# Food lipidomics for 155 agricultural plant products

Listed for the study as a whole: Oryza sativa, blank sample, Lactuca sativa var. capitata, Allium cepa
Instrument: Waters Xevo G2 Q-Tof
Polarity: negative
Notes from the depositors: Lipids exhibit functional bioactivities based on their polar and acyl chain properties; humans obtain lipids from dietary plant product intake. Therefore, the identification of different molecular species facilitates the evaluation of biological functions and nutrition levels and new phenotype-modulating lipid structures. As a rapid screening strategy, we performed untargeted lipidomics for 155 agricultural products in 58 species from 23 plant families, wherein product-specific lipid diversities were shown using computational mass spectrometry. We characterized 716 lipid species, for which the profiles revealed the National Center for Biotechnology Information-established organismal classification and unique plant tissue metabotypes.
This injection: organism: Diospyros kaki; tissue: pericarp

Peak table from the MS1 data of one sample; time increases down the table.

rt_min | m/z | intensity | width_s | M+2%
6.45 | 671.459 | 4.2e2 | 2 | -
6.45 | 255.821 | 2.3e2 | 3 | -
6.45 | 1085.709 | 1.8e2 | 2 | -
6.45 | 107.026 | 2.4e2 | 2 | -
6.45 | 1025.705 | 2.0e2 | 2 | -
6.46 | 1006.769 | 2.6e2 | 2 | -
6.46 | 699.504 | 2.2e2 | 2 | -
6.46 | 670.465 | 2.2e2 | 4 | -
6.46 | 430.632 | 1.9e2 | 2 | -
6.46 | 146.880 | 2.2e2 | 1 | -
6.46 | 160.842 | 1.8e2 | 2 | -
6.47 | 144.879 | 3.5e2 | 2 | -
6.47 | 134.894 | 2.0e2 | 2 | -
6.47 | 116.929 | 1.1e2 | 1 | -
6.47 | 130.038 | 1.1e2 | 2 | -
6.48 | 696.470 | 4.0e2 | 3 | -
6.48 | 1025.728 | 3.5e2 | 1 | -
6.48 | 1147.720 | 2.7e2 | 2 | -
6.48 | 219.850 | 4.3e2 | 3 | -
6.48 | 106.042 | 3.8e2 | 2 | -
6.48 | 142.884 | 3.1e2 | 2 | -
6.48 | 195.808 | 3.0e2 | 2 | -
6.48 | 1005.762 | 1.6e2 | 2 | -
6.49 | 1051.748 | 5.1e2 | 3 | -
6.49 | 155.040 | 1.2e2 | 2 | -
6.49 | 146.966 | 2.4e2 | 3 | -
6.49 | 200.864 | 1.4e2 | 2 | -
6.49 | 1036.781 | 1.1e2 | 2 | -
6.50 | 1023.726 | 4.6e2 | 2 | -
6.50 | 1031.765 | 3.5e2 | 2 | -
6.50 | 1085.733 | 1.6e2 | 3 | -
6.50 | 182.842 | 3.7e2 | 2 | -
6.50 | 318.716 | 1.5e2 | 4 | -
6.51 | 1032.802 | 3.0e2 | 3 | -
6.51 | 320.723 | 1.8e2 | 2 | -
6.51 | 579.537 | 1.2e2 | 2 | -
6.51 | 159.976 | 1.7e2 | 3 | -
6.52 | 197.810 | 4.4e2 | 3 | -
6.52 | 124.058 | 1.0e2 | 2 | -
6.53 | 221.842 | 3.8e2 | 2 | -
6.53 | 322.710 | 3.7e2 | 3 | -
6.54 | 197.805 | 5.0e2 | 2 | -
6.54 | 699.499 | 2.2e2 | 4 | -
6.54 | 696.475 | 1.5e2 | 2 | -
6.54 | 134.894 | 1.4e2 | 3 | -
6.54 | 137.032 | 2.3e2 | 3 | -
6.54 | 225.795 | 1.9e2 | 2 | -
6.54 | 571.517 | 1.9e2 | 3 | -
6.55 | 219.845 | 3.3e2 | 5 | -
6.55 | 134.037 | 2.3e2 | 3 | -
6.55 | 300.208 | 1.4e2 | 2 | -
6.56 | 669.446 | 3.0e2 | 2 | -
6.56 | 243.954 | 2.6e2 | 3 | -
6.56 | 320.715 | 3.1e2 | 6 | -
6.56 | 101.935 | 2.8e2 | 4 | -
6.56 | 1060.804 | 2.4e2 | 2 | -
6.56 | 142.884 | 3.1e2 | 3 | -
6.57 | 451.456 | 1.3e2 | 3 | -
6.57 | 148.053 | 2.3e2 | 2 | -
6.57 | 116.929 | 1.6e2 | 5 | -
6.58 | 835.758 | 2.0e2 | 3 | -
6.58 | 842.661 | 1.4e2 | 2 | -
6.58 | 144.882 | 3.6e2 | 3 | -
6.58 | 589.517 | 3.3e2 | 2 | -
6.58 | 1059.778 | 2.8e2 | 3 | -
6.59 | 651.514 | 3.5e2 | 1 | -
6.59 | 221.848 | 2.5e2 | 3 | -
6.59 | 159.976 | 1.8e2 | 3 | -
6.59 | 827.620 | 2.6e2 | 2 | -
6.59 | 139.011 | 1.2e2 | 2 | -
6.60 | 766.609 | 2.8e2 | 3 | -
6.60 | 142.881 | 2.5e2 | 2 | -
6.60 | 221.841 | 2.5e2 | 2 | -
6.60 | 101.937 | 1.2e2 | 8 | -
6.60 | 466.477 | 3.0e2 | 3 | -
6.61 | 144.885 | 3.1e2 | 2 | -
6.61 | 451.450 | 1.0e2 | 2 | -
6.61 | 223.833 | 2.5e2 | 1 | -
6.61 | 115.921 | 2.2e2 | 1 | -
6.61 | 670.448 | 2.1e2 | 1 | -
6.62 | 195.813 | 3.8e2 | 4 | -
6.62 | 589.508 | 2.9e2 | 2 | -
6.62 | 144.924 | 1.8e2 | 2 | -
6.62 | 142.886 | 1.6e2 | 1 | -
6.63 | 546.421 | 1.9e2 | 2 | -
6.63 | 1010.768 | 2.4e2 | 3 | -
6.63 | 106.040 | 1.1e2 | 3 | -
6.64 | 137.008 | 2.6e2 | 4 | -
6.64 | 691.435 | 1.9e2 | 4 | -
6.65 | 219.844 | 4.6e2 | 4 | -
6.65 | 133.038 | 2.1e2 | 2 | -
6.65 | 150.069 | 1.8e2 | 1 | -
6.65 | 673.484 | 1.6e2 | 2 | -
6.65 | 734.457 | 9.9e1 | 1 | -
6.66 | 571.446 | 3.9e2 | 2 | -
6.66 | 107.024 | 3.3e2 | 1 | -
6.66 | 324.710 | 2.1e2 | 3 | -
6.66 | 1009.765 | 3.6e2 | 3 | -
6.66 | 134.897 | 1.9e2 | 2 | -
6.66 | 670.461 | 1.8e2 | 3 | -
